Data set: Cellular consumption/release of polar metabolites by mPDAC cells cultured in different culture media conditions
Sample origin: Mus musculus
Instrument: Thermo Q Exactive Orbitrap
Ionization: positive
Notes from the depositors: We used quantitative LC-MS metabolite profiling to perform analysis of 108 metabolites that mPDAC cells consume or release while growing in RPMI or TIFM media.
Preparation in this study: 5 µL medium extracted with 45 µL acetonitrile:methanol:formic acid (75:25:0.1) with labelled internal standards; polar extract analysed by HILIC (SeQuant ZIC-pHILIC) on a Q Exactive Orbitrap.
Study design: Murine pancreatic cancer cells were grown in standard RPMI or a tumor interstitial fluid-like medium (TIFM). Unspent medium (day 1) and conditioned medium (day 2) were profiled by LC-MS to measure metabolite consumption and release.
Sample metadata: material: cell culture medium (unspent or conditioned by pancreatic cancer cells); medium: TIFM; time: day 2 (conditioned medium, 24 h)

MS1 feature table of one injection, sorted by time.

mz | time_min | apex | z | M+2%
92.482 | 14.66 | 8.9e4 | - | -
132.066 | 14.66 | 8.7e4 | - | -
108.151 | 14.66 | 7.9e4 | - | -
173.118 | 14.66 | 7.8e4 | - | -
98.816 | 14.66 | 7.6e4 | - | -
146.713 | 14.66 | 6.1e4 | - | -
133.820 | 14.66 | 6.0e4 | - | -
88.780 | 14.66 | 5.7e4 | - | -
98.786 | 14.66 | 5.4e4 | - | -
662.511 | 14.68 | 1.2e5 | - | -
188.445 | 14.68 | 1.0e5 | - | -
250.888 | 14.68 | 9.8e4 | - | -
197.556 | 14.68 | 9.5e4 | - | -
395.816 | 14.68 | 6.7e4 | - | -
167.009 | 14.68 | 6.6e4 | - | -
74.540 | 14.68 | 5.2e4 | - | -
75.487 | 14.68 | 4.9e4 | - | -
181.150 | 14.70 | 9.0e5 | - | -
181.127 | 14.70 | 4.5e5 | - | -
181.156 | 14.70 | 3.6e5 | - | -
181.175 | 14.70 | 3.0e5 | - | -
259.117 | 14.70 | 2.6e5 | - | -
159.496 | 14.70 | 2.2e5 | - | -
225.104 | 14.70 | 2.1e5 | - | -
350.416 | 14.70 | 9.8e4 | - | -
133.073 | 14.70 | 8.8e4 | - | -
144.157 | 14.70 | 8.5e4 | - | -
221.040 | 14.70 | 7.8e4 | - | -
106.000 | 14.70 | 7.2e4 | - | -
152.032 | 14.70 | 6.5e4 | - | -
130.864 | 14.70 | 5.5e4 | - | -
90.043 | 14.70 | 5.5e4 | - | -
74.228 | 14.70 | 4.8e4 | - | -
181.163 | 14.72 | 6.8e5 | - | -
163.129 | 14.72 | 2.4e5 | - | -
164.930 | 14.72 | 1.0e5 | - | -
115.618 | 14.72 | 7.2e4 | - | -
85.203 | 14.72 | 6.0e4 | - | -
108.151 | 14.72 | 5.2e4 | - | -
85.261 | 14.72 | 5.1e4 | - | -
